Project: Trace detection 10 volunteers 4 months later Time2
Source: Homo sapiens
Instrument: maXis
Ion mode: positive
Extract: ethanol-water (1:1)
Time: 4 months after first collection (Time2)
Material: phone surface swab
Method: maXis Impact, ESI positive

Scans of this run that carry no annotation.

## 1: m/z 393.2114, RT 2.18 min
106.0484 <13>
114.1368 <11>
132.0638 <13>
133.1065 <10>
139.0448 <16>
143.0796 <15>
149.0200 <15>
149.0540 <14>
167.0720 <11>
177.0512 <10>
181.0564 <13>
185.0848 <13>
190.1442 <11>
191.0729 <11>
209.0476 <13>
213.1158 <15>
223.0947 <28>
226.1181 <14>
229.1243 <11>
243.0697 <12>
244.0947 <14>
247.1295 <11>
257.0032 <13>
278.8509 <11>
303.0852 <12>
311.1726 <10>
312.1634 <11>
327.1605 <11>
336.1050 <16>
336.9995 <11>
351.0816 <10>
365.1925 <11>
371.1237 <10>
374.1741 <11>
378.2156 <15>
393.2071 <100>

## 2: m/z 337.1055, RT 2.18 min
76.9758 <4>
97.0968 <20>
136.0849 <26>
149.9447 <36>
166.0523 <37>
167.0695 <33>
170.0512 <29>
185.0659 <12>
187.0775 <23>
199.1425 <20>
211.0349 <19>
213.2640 <46>
217.1236 <42>
223.0937 <79>
224.1055 <34>
225.1178 <19>
247.1327 <20>
265.2164 <16>
277.0873 <22>
279.0769 <20>
289.0420 <23>
293.0552 <26>
293.0859 <30>
293.2426 <28>
313.1945 <19>
317.1056 <19>
322.1473 <23>
327.0273 <25>
331.9947 <26>
335.1862 <24>
335.2153 <20>
337.1026 <100>

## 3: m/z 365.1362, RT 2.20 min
167.0691 <55>
168.0689 <43>
171.0986 <40>
181.0965 <34>
182.0619 <46>
187.1318 <47>
188.0750 <30>
205.0355 <42>
205.1466 <40>
218.9955 <35>
223.0995 <32>
233.0748 <35>
234.0724 <63>
244.0853 <46>
247.0668 <36>
249.0447 <49>
258.0122 <33>
262.0398 <45>
272.1779 <38>
282.0068 <39>
301.0470 <46>
314.0966 <42>
317.1763 <33>
321.1217 <39>
327.0918 <32>
333.1304 <39>
335.1531 <53>
336.9152 <39>
345.1292 <42>
348.0637 <46>
348.1528 <36>
349.1673 <32>
355.0153 <39>
363.1783 <52>
363.2523 <39>
365.1330 <100>

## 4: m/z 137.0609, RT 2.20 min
113.0571 <22>
114.9739 <23>
116.9714 <30>
120.0465 <100>
121.0902 <28>
122.0360 <23>
137.0576 <71>

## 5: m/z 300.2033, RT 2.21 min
118.0825 <28>
133.0867 <64>
137.0602 <25>
143.1199 <29>
146.0202 <35>
161.0662 <38>
166.0650 <29>
177.1147 <53>
178.9869 <26>
181.0483 <41>
196.1235 <21>
198.0150 <29>
203.1419 <25>
204.9956 <31>
209.0589 <36>
209.0812 <32>
215.0580 <29>
218.0011 <26>
224.0934 <25>
227.1726 <22>
239.2434 <22>
250.9642 <28>
255.0637 <25>
257.2552 <21>
265.1838 <24>
268.0741 <56>
281.0150 <41>
281.1385 <24>
282.1379 <30>
283.1141 <23>
283.1765 <100>
283.2179 <24>
284.1759 <22>
290.0747 <25>
293.0959 <21>
296.0574 <23>

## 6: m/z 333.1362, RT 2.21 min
115.0742 <21>
121.0618 <15>
137.0564 <46>
149.0673 <16>
161.0637 <14>
167.0686 <100>
168.0774 <21>
173.1273 <13>
195.1103 <17>
201.0398 <14>
201.0934 <15>
201.1245 <15>
204.0393 <26>
205.0953 <14>
206.0398 <15>
213.0343 <14>
215.0463 <16>
216.0894 <21>
218.0599 <17>
225.0926 <20>
233.0748 <15>
233.1264 <12>
241.0353 <14>
245.0764 <28>
250.1829 <5>
286.0551 <6>
297.1611 <7>
299.1474 <17>
300.6983 <7>
303.1224 <19>
305.1459 <18>
315.1203 <17>
315.1592 <17>
316.1209 <8>
327.3150 <13>
331.1971 <17>

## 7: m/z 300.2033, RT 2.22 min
89.0611 <24>
90.0603 <23>
113.0592 <24>
133.0824 <48>
139.9921 <19>
154.0594 <18>
163.0678 <20>
168.0768 <23>
169.0819 <20>
173.0070 <19>
177.1141 <18>
179.0455 <18>
183.0974 <20>
185.0929 <20>
186.0743 <18>
194.0638 <24>
195.1250 <24>
211.0608 <24>
216.9974 <24>
236.0711 <20>
238.0261 <32>
241.1343 <18>
247.1764 <21>
256.1488 <18>
259.0563 <21>
263.1273 <17>
268.0705 <25>
269.0825 <24>
277.0722 <22>
281.0518 <17>
282.0971 <18>
282.1573 <24>
283.0807 <17>
283.1739 <100>
284.1831 <38>
291.0858 <25>

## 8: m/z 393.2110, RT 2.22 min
94.8662 <7>
149.0540 <14>
179.0535 <9>
181.0525 <7>
184.0600 <10>
195.0944 <11>
210.0587 <11>
223.0877 <11>
223.1234 <11>
232.0581 <9>
239.0558 <8>
246.1012 <13>
260.0399 <11>
261.0261 <8>
262.0496 <13>
266.1214 <14>
277.0988 <9>
281.1386 <9>
295.0003 <10>
301.7036 <8>
302.0909 <11>
311.0953 <11>
313.0677 <8>
326.9912 <9>
329.0891 <8>
341.8282 <6>
347.0880 <10>
349.9972 <13>
356.1451 <6>
374.2030 <9>
374.2626 <10>
377.2215 <8>
391.1274 <13>
391.1825 <8>
391.2216 <6>
393.2102 <100>

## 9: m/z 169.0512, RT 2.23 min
81.0729 <26>
93.0324 <54>
110.0158 <29>
111.0389 <14>
112.0500 <19>
123.0715 <5>
123.0870 <17>
123.1179 <13>
125.0600 <34>
129.0485 <14>
133.0881 <10>
137.0385 <16>
139.0541 <26>
141.0554 <44>
147.0007 <20>
147.0513 <24>
147.0948 <19>
151.0381 <20>
151.0702 <11>
153.0458 <11>
157.0603 <19>
169.0483 <100>

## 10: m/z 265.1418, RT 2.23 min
101.0606 <77>
105.0669 <35>
127.0733 <62>
159.0495 <82>
167.0668 <84>
167.1054 <39>
177.0485 <44>
177.9978 <67>
181.0484 <42>
183.1404 <20>
187.0366 <49>
188.0096 <82>
205.0014 <59>
205.0869 <39>
205.1325 <100>
206.1285 <57>
219.1075 <63>
223.1055 <46>
225.1166 <76>
243.0231 <46>
245.0813 <63>
247.1223 <67>
247.1639 <51>
249.1264 <43>
249.1704 <57>
257.2521 <80>
259.8409 <47>
265.1398 <57>

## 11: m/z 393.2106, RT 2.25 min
149.0267 <11>
163.0475 <8>
164.0885 <10>
177.0485 <8>
195.0826 <8>
197.1087 <10>
209.0734 <10>
213.1129 <9>
215.0581 <11>
219.0545 <9>
220.0925 <8>
221.0709 <8>
221.1005 <12>
222.0841 <8>
233.0779 <10>
233.1235 <8>
235.0448 <8>
235.0784 <8>
243.0728 <12>
249.1170 <12>
263.1784 <11>
265.1191 <8>
272.0007 <8>
286.1125 <10>
313.0782 <11>
314.0439 <10>
314.1109 <12>
324.0504 <8>
329.1830 <8>
331.1024 <9>
346.1728 <8>
366.1028 <11>
374.2357 <12>
391.1914 <8>
391.3203 <8>
393.2117 <100>

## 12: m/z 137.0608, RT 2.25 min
79.0199 <26>
120.0432 <52>
122.0355 <21>
137.0603 <100>

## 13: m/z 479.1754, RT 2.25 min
115.0401 <36>
134.9659 <36>
154.0618 <36>
167.0746 <72>
178.0616 <32>
185.0839 <33>
192.0700 <32>
194.0573 <68>
195.1077 <39>
197.0762 <41>
203.0683 <37>
204.0081 <32>
205.0498 <33>
209.0820 <84>
227.0931 <83>
228.1336 <39>
235.0479 <37>
237.1106 <35>
251.0967 <47>
251.1237 <94>
255.1210 <39>
258.1083 <32>
261.0325 <32>
267.1156 <34>
268.0599 <39>
279.1109 <37>
281.1006 <100>
299.1209 <36>
307.0472 <32>
309.1361 <53>
312.1141 <37>
317.1197 <40>
325.1153 <41>
353.1056 <32>
367.1508 <36>
475.2339 <39>

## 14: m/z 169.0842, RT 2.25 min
81.0676 <20>
95.0834 <47>
109.1034 <39>
110.0325 <35>
111.0285 <55>
111.9889 <35>
121.0990 <44>
123.0451 <43>
123.1113 <25>
124.0737 <28>
125.0583 <39>
127.9858 <22>
132.0363 <52>
134.1094 <37>
137.0594 <41>
141.0537 <60>
141.0916 <46>
142.0601 <34>
146.0587 <40>
150.0519 <19>
151.0433 <41>
151.0702 <20>
152.9498 <23>
153.0852 <46>
154.0322 <37>
155.0397 <34>
156.9830 <34>
157.0579 <39>
159.0620 <35>
167.0694 <44>
169.0835 <100>

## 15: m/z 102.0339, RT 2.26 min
74.9533 <17>
79.0175 <69>
82.0219 <12>
88.0234 <100>
90.0820 <4>
91.0258 <24>
92.0782 <10>
92.1030 <7>
97.0274 <68>
100.0388 <27>

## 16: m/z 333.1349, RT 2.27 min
86.1071 <25>
115.0784 <23>
134.0333 <22>
137.0578 <100>
138.0598 <39>
147.8463 <21>
149.0612 <21>
151.1557 <20>
153.0580 <23>
161.0965 <25>
164.0553 <23>
167.0710 <61>
173.0854 <24>
173.1194 <21>
193.0641 <19>
199.0834 <23>
199.1339 <24>
203.1050 <19>
209.0790 <31>
210.0903 <18>
211.0694 <19>
211.0983 <20>
245.0781 <20>
251.0461 <24>
257.0445 <18>
266.0887 <24>
270.0478 <20>
283.0504 <21>
286.0921 <25>
287.1299 <22>
291.0924 <25>
295.1984 <19>
315.1360 <19>
323.1122 <26>
323.1588 <22>
331.1138 <20>

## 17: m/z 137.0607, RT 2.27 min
120.0428 <62>
122.0337 <15>
128.0307 <16>
137.0586 <100>

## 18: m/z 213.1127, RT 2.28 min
84.9586 <24>
99.0419 <27>
99.0637 <43>
108.0581 <55>
113.0930 <31>
119.0273 <37>
125.0599 <45>
125.9860 <59>
129.0009 <44>
131.0934 <44>
132.0454 <40>
135.0860 <23>
139.0446 <34>
143.9998 <34>
151.0285 <35>
153.0826 <39>
155.0688 <27>
155.1382 <53>
163.0730 <35>
173.0828 <32>
174.0214 <60>
177.0881 <65>
179.1040 <42>
182.0673 <36>
183.0649 <27>
190.0452 <30>
193.0586 <39>
194.1274 <47>
195.0714 <34>
195.9786 <32>
196.1040 <31>
197.1114 <33>
201.0824 <42>
203.0937 <42>
210.0788 <44>
213.1127 <100>

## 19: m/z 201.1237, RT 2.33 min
95.0909 <70>
96.0894 <67>
119.0881 <69>
119.9236 <49>
121.1099 <70>
123.0803 <47>
125.0599 <36>
127.0688 <40>
137.0594 <88>
140.1096 <100>
141.9651 <53>
143.9950 <43>
145.0621 <63>
153.0949 <8>
155.1134 <65>
156.1512 <27>
157.0927 <39>
158.1160 <78>
158.9641 <45>
171.0179 <38>
171.1038 <60>
176.0304 <24>
176.9822 <59>
182.0861 <39>
183.1052 <56>
183.1484 <62>
184.1058 <58>
185.9792 <6>
191.0221 <74>

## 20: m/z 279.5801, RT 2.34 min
97.0292 <25>
110.9718 <23>
124.9909 <18>
143.0033 <22>
167.0694 <20>
167.0899 <18>
169.0896 <18>
170.0603 <18>
171.0153 <18>
180.1283 <18>
182.9923 <20>
183.0273 <21>
185.0089 <21>
185.0794 <20>
194.9936 <20>
201.0144 <20>
206.0627 <21>
207.0409 <19>
207.0638 <19>
210.9451 <18>
214.0144 <19>
216.0573 <30>
220.1043 <22>
223.0460 <20>
228.0313 <23>
236.1016 <20>
243.0261 <20>
259.0637 <45>
259.1804 <22>
262.1010 <21>
263.0750 <25>
267.9653 <21>
268.0687 <100>
271.0659 <23>
277.0523 <22>
277.0822 <21>

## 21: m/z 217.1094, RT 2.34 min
97.0653 <17>
97.9930 <65>
107.0509 <100>
111.0410 <48>
111.0745 <83>
116.0798 <73>
125.0955 <62>
134.0057 <80>
135.1208 <89>
139.0752 <77>
143.0694 <79>
144.0405 <85>
148.1199 <96>
150.0640 <66>
155.0738 <55>
156.1065 <38>
156.9556 <48>
157.0694 <96>
173.0828 <49>
174.9863 <73>
181.0885 <94>
183.0991 <89>
183.1377 <59>
195.0714 <66>
197.0779 <82>
198.0626 <68>
201.1555 <49>

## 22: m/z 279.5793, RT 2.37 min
111.0430 <25>
150.0907 <31>
153.0603 <32>
162.0968 <30>
163.0778 <30>
163.0956 <26>
167.0358 <25>
170.0510 <35>
170.9996 <23>
179.0639 <28>
179.1039 <29>
181.0910 <29>
184.0760 <25>
185.0818 <33>
186.9928 <25>
187.0745 <27>
191.0313 <29>
193.9832 <24>
197.1169 <30>
201.0707 <34>
203.0680 <26>
211.0635 <25>
222.0808 <24>
223.0497 <25>
231.9244 <28>
232.0578 <30>
233.0594 <25>
243.0166 <24>
252.0801 <46>
257.9992 <30>
259.0647 <73>
261.1203 <57>
267.0894 <26>
268.0700 <100>
269.0793 <33>
277.0791 <80>

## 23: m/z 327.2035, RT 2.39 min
99.0795 <13>
107.0494 <16>
115.0464 <11>
124.0847 <12>
133.0860 <18>
149.1006 <15>
151.1190 <15>
153.0530 <14>
195.1297 <16>
197.0946 <13>
199.0665 <15>
203.0142 <13>
203.0993 <16>
203.9510 <17>
213.0429 <11>
219.0984 <14>
221.0885 <12>
227.0525 <14>
230.0582 <18>
241.0722 <13>
251.0880 <17>
259.0546 <15>
268.0792 <14>
268.1151 <11>
272.9926 <12>
283.1685 <38>
284.1866 <12>
286.1526 <12>
286.2907 <11>
307.0818 <15>
309.1743 <14>
311.1617 <12>
319.0041 <12>
325.1078 <15>
325.1602 <28>
327.2007 <100>

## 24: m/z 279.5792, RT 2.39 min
98.9749 <25>
110.9781 <21>
124.9886 <18>
137.0943 <35>
140.0791 <20>
148.0545 <18>
148.1102 <22>
149.0927 <19>
151.0823 <24>
159.0795 <23>
163.0702 <24>
166.0342 <21>
167.0717 <19>
169.0506 <20>
185.0799 <35>
187.0419 <21>
187.0963 <19>
189.0068 <19>
190.0095 <22>
191.0231 <22>
192.9811 <19>
193.0613 <21>
200.9946 <22>
206.0654 <23>
215.1162 <26>
221.1151 <18>
223.1350 <28>
239.1233 <18>
243.0788 <23>
243.1563 <20>
259.0636 <37>
259.1899 <24>
263.0957 <39>
268.0674 <100>
269.0690 <23>
277.0787 <65>

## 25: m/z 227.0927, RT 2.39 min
95.0542 <28>
97.0633 <29>
99.0498 <30>
105.0730 <29>
109.1012 <33>
112.0562 <36>
113.9645 <28>
135.0759 <29>
141.9888 <27>
143.0246 <24>
143.9555 <26>
145.9369 <28>
149.0660 <24>
153.0924 <46>
155.0699 <58>
161.0611 <30>
163.0397 <25>
163.9125 <23>
167.0674 <57>
178.0596 <62>
181.0538 <35>
181.1178 <25>
183.0730 <55>
184.1246 <24>
184.9195 <28>
184.9709 <29>
185.9873 <26>
191.1036 <26>
193.1218 <25>
198.1073 <24>
204.9784 <32>
209.1221 <32>
209.1512 <56>
211.1416 <25>
217.0910 <27>
227.0934 <100>

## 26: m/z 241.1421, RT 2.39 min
95.0834 <20>
105.0648 <25>
121.1011 <26>
123.0847 <25>
132.1048 <23>
137.0989 <26>
142.0944 <23>
149.1049 <31>
151.0749 <29>
155.0737 <18>
160.0851 <20>
176.9530 <18>
181.0964 <21>
183.0299 <25>
183.0972 <25>
189.1272 <16>
193.0475 <19>
193.1221 <22>
195.0983 <26>
197.0219 <31>
197.1225 <18>
199.0609 <25>
205.0852 <26>
205.1188 <50>
206.1283 <31>
209.0934 <24>
210.0210 <35>
223.0369 <41>
223.0987 <37>
223.1323 <40>
223.2123 <18>
224.2066 <21>
229.0481 <19>
229.9677 <19>
231.0766 <15>
241.1404 <100>

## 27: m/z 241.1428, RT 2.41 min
84.9550 <14>
113.0571 <13>
121.0268 <16>
123.1179 <16>
125.0934 <15>
127.1115 <18>
149.1026 <12>
149.1366 <11>
153.0852 <11>
155.0731 <15>
155.1060 <15>
161.0612 <14>
161.1320 <11>
165.1278 <13>
167.1029 <11>
181.0825 <13>
185.1443 <17>
195.0520 <19>
205.0926 <15>
205.1226 <12>
206.1285 <16>
207.0582 <11>
207.1359 <18>
209.1022 <21>
211.1331 <11>
213.1028 <11>
214.0640 <12>
214.1105 <15>
222.0633 <19>
222.0830 <17>
222.9747 <12>
223.0996 <11>
223.1323 <14>
224.0667 <11>
231.0496 <12>
241.1421 <100>

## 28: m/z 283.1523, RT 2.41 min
103.0712 <18>
111.0452 <22>
123.0473 <16>
135.0769 <15>
143.0843 <15>
158.0221 <18>
158.0971 <23>
167.0746 <20>
169.0845 <20>
176.0674 <20>
180.9948 <17>
183.1027 <20>
185.1010 <19>
187.0938 <22>
190.1276 <16>
193.0615 <16>
196.0735 <21>
198.1579 <18>
200.0619 <17>
207.0324 <22>
208.1593 <21>
211.0175 <16>
213.1710 <21>
223.0936 <18>
224.1203 <15>
225.1054 <16>
225.2241 <17>
227.2027 <16>
229.1176 <15>
242.1738 <18>
249.1484 <31>
252.0911 <21>
265.1409 <15>
275.1179 <15>
281.1253 <15>
283.1526 <100>

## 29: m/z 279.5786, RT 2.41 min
93.0682 <61>
105.0710 <86>
123.9563 <76>
137.0618 <62>
142.1194 <78>
169.0793 <80>
170.0564 <65>
174.0845 <65>
185.0837 <100>
187.0611 <57>
187.0802 <80>
197.0836 <85>
202.0429 <73>
204.0678 <95>
209.0159 <61>
213.9184 <49>
217.0854 <55>
219.0221 <64>
219.0597 <74>
221.0857 <74>
231.1041 <58>
232.0763 <69>
235.0570 <68>
235.1364 <61>
235.2371 <80>
238.7943 <55>
240.1217 <58>
243.1255 <81>
258.0475 <77>
259.0542 <88>
261.0593 <70>
262.1320 <82>
263.0894 <84>
263.1203 <62>
268.0795 <86>
277.0789 <82>

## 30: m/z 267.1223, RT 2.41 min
98.9766 <24>
117.0877 <20>
121.0355 <19>
141.0939 <17>
151.0139 <10>
156.0071 <14>
158.9692 <19>
167.0746 <19>
167.1132 <19>
170.9920 <23>
172.1181 <13>
173.0986 <13>
185.0523 <16>
203.1562 <13>
205.1182 <15>
207.1126 <24>
209.0703 <23>
209.0820 <22>
210.1222 <13>
210.9134 <14>
220.0246 <13>
224.1114 <21>
225.0509 <18>
225.0897 <17>
227.0827 <14>
231.1374 <18>
233.0870 <13>
235.1181 <21>
247.0825 <15>
247.1201 <16>
249.0322 <16>
249.1139 <18>
249.1390 <18>
250.0130 <20>
254.0414 <21>
267.1210 <100>

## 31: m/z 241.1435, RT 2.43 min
99.0440 <15>
109.0639 <12>
111.0859 <11>
125.0555 <11>
127.0823 <12>
140.0745 <13>
143.0581 <10>
147.0344 <12>
153.9655 <16>
169.0586 <18>
177.0935 <10>
177.1121 <10>
179.1142 <12>
181.0849 <24>
183.1216 <13>
187.1455 <17>
189.1277 <13>
194.0860 <11>
195.0676 <18>
195.1333 <11>
196.0595 <13>
201.1105 <12>
205.1235 <13>
207.1393 <23>
208.0961 <10>
219.0662 <16>
221.0265 <13>
222.0802 <19>
222.9985 <16>
223.0847 <15>
223.1279 <11>
224.0697 <10>
225.1106 <28>
225.1405 <11>
230.0615 <10>
241.1397 <100>

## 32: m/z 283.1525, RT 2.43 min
93.0663 <9>
95.0524 <15>
107.0859 <14>
112.0858 <12>
113.0635 <10>
122.1042 <13>
127.1092 <9>
128.0353 <9>
137.0571 <14>
165.1252 <10>
168.0174 <12>
170.9972 <20>
183.0031 <10>
202.0005 <9>
205.1239 <12>
209.1142 <12>
221.0798 <10>
222.0900 <18>
225.2181 <11>
227.0691 <13>
237.0660 <9>
237.1242 <9>
243.1100 <13>
249.1582 <9>
251.1440 <12>
252.1322 <9>
259.0267 <11>
260.1041 <17>
262.0431 <10>
264.0994 <9>
265.1393 <34>
267.0735 <11>
267.1529 <21>
281.1286 <9>
281.1568 <11>
283.1488 <100>

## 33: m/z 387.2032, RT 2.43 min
89.0611 <34>
95.0860 <21>
121.1034 <20>
123.0820 <49>
134.0864 <20>
135.1162 <32>
137.0990 <20>
137.1344 <18>
149.0970 <19>
152.1558 <17>
161.1313 <20>
163.0678 <18>
179.1397 <19>
207.1385 <100>
208.1425 <32>
225.1499 <29>
226.1501 <16>
231.1737 <20>
249.0322 <18>
257.0574 <24>
268.1674 <18>
280.1251 <19>
309.1256 <17>
328.1691 <17>
330.1839 <18>
331.0597 <17>
340.0786 <20>
349.0670 <17>
355.0642 <21>
359.1033 <23>
361.2259 <18>
365.9543 <21>
369.1986 <18>
371.2275 <75>
371.2731 <23>
372.2163 <20>

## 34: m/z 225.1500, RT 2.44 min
81.0729 <22>
85.0283 <23>
97.9737 <24>
101.9508 <26>
109.1056 <22>
111.0410 <24>
113.0677 <27>
123.0781 <22>
123.1192 <100>
125.0619 <25>
135.0746 <20>
136.0431 <27>
137.0524 <20>
140.0462 <23>
141.9581 <26>
147.0875 <24>
147.1117 <21>
149.0967 <27>
149.1317 <23>
151.0726 <26>
165.0996 <27>
165.1201 <26>
167.0977 <21>
177.0565 <31>
181.0457 <22>
189.1297 <22>
196.0456 <23>
202.0712 <27>
206.0399 <22>
206.0713 <27>
207.0267 <28>
207.1397 <79>
209.0822 <20>
209.1519 <22>
212.0363 <25>
225.1498 <67>

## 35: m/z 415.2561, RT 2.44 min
89.0611 <30>
133.0890 <100>
134.0887 <29>
161.0576 <23>
173.0750 <28>
189.0061 <41>
209.0792 <35>
216.1316 <39>
218.0130 <31>
221.1301 <33>
225.1196 <49>
229.1296 <23>
235.0570 <30>
241.0137 <34>
241.1435 <30>
255.1178 <26>
269.0383 <40>
278.0936 <25>
283.1310 <25>
284.1566 <36>
291.0587 <33>
293.0994 <23>
297.1234 <36>
342.2073 <37>
351.0293 <26>
355.1655 <27>
368.1429 <35>
369.0561 <26>
376.1052 <26>
391.7101 <37>
395.1563 <53>
397.1250 <31>
400.2166 <26>
413.1840 <23>
413.2204 <29>
415.2542 <55>

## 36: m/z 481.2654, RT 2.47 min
137.0664 <17>
160.0928 <13>
191.1141 <12>
194.0638 <12>
198.0851 <18>
205.0897 <15>
209.0751 <21>
210.0785 <13>
213.0141 <14>
219.1016 <16>
225.1106 <15>
237.1119 <15>
242.0654 <13>
249.1264 <13>
251.1205 <31>
253.1064 <15>
254.0560 <14>
257.1212 <12>
265.1086 <13>
265.1446 <12>
267.1548 <16>
279.1200 <13>
283.1410 <15>
286.1731 <13>
295.1576 <18>
301.1024 <14>
305.0904 <15>
317.0913 <15>
317.1267 <17>
323.0731 <14>
386.9937 <14>
389.1657 <14>
442.1712 <14>
463.2063 <13>
470.8188 <14>
481.2621 <100>

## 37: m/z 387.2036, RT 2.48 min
89.0603 <15>
95.0873 <14>
107.0838 <13>
113.0604 <23>
116.0777 <15>
123.0778 <30>
131.0638 <15>
133.0895 <40>
135.1092 <14>
135.1254 <14>
136.0732 <13>
137.1386 <14>
149.0944 <25>
163.1186 <13>
165.1277 <16>
167.0410 <14>
179.1440 <14>
182.9976 <14>
191.1140 <13>
195.1202 <18>
207.1383 <100>
208.1448 <27>
209.1568 <26>
225.1502 <18>
254.1530 <27>
255.1527 <20>
283.1576 <13>
309.1885 <16>
360.0994 <13>
365.1817 <15>
367.3413 <15>
371.2260 <83>
371.2806 <15>
372.2273 <13>
385.1769 <13>
385.2236 <30>

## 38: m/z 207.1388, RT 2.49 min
86.0684 <24>
95.0485 <45>
120.0871 <31>
121.1012 <45>
123.0825 <100>
124.0205 <34>
124.0825 <36>
130.0065 <49>
133.0995 <37>
135.0398 <28>
143.0485 <32>
147.1213 <41>
149.0952 <39>
149.1341 <32>
151.1107 <37>
152.0575 <47>
158.0420 <33>
160.0977 <28>
161.0965 <34>
170.1160 <29>
171.1194 <40>
173.1823 <22>
177.1199 <14>
181.1340 <37>
182.9653 <33>
185.0495 <47>
189.1163 <39>
195.0770 <60>
207.1354 <72>

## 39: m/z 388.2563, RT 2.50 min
89.0590 <21>
91.0802 <9>
95.0866 <21>
107.0983 <8>
113.0588 <12>
117.0920 <17>
119.0860 <9>
123.0791 <16>
133.0861 <35>
149.0959 <15>
151.0718 <9>
151.1503 <9>
163.1112 <10>
165.1297 <13>
171.1169 <11>
172.1363 <9>
177.1165 <13>
177.1412 <13>
178.1140 <8>
181.0992 <9>
189.1244 <14>
207.0953 <9>
207.1394 <100>
208.1418 <35>
219.0723 <8>
222.0692 <8>
241.1542 <10>
244.1413 <10>
256.1710 <10>
309.2025 <9>
327.2075 <8>
343.0471 <9>
369.2120 <9>
371.2298 <86>
372.2273 <29>
388.2568 <66>

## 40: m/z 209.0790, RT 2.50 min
84.9623 <10>
86.0961 <8>
93.0701 <10>
96.0855 <9>
111.0410 <11>
121.0618 <8>
121.1012 <7>
122.0734 <6>
125.9875 <8>
133.1041 <8>
135.0815 <8>
137.0780 <8>
149.0596 <18>
150.0981 <10>
151.0848 <11>
163.0729 <6>
164.0915 <15>
166.1215 <7>
175.9591 <7>
177.0538 <11>
178.0944 <11>
181.1260 <13>
185.1253 <16>
186.0743 <11>
186.9631 <8>
188.0668 <10>
191.0728 <8>
191.1072 <8>
191.1388 <17>
192.0672 <9>
192.1306 <8>
193.1312 <19>
194.0554 <7>
196.0845 <12>
197.0444 <12>
209.0777 <100>
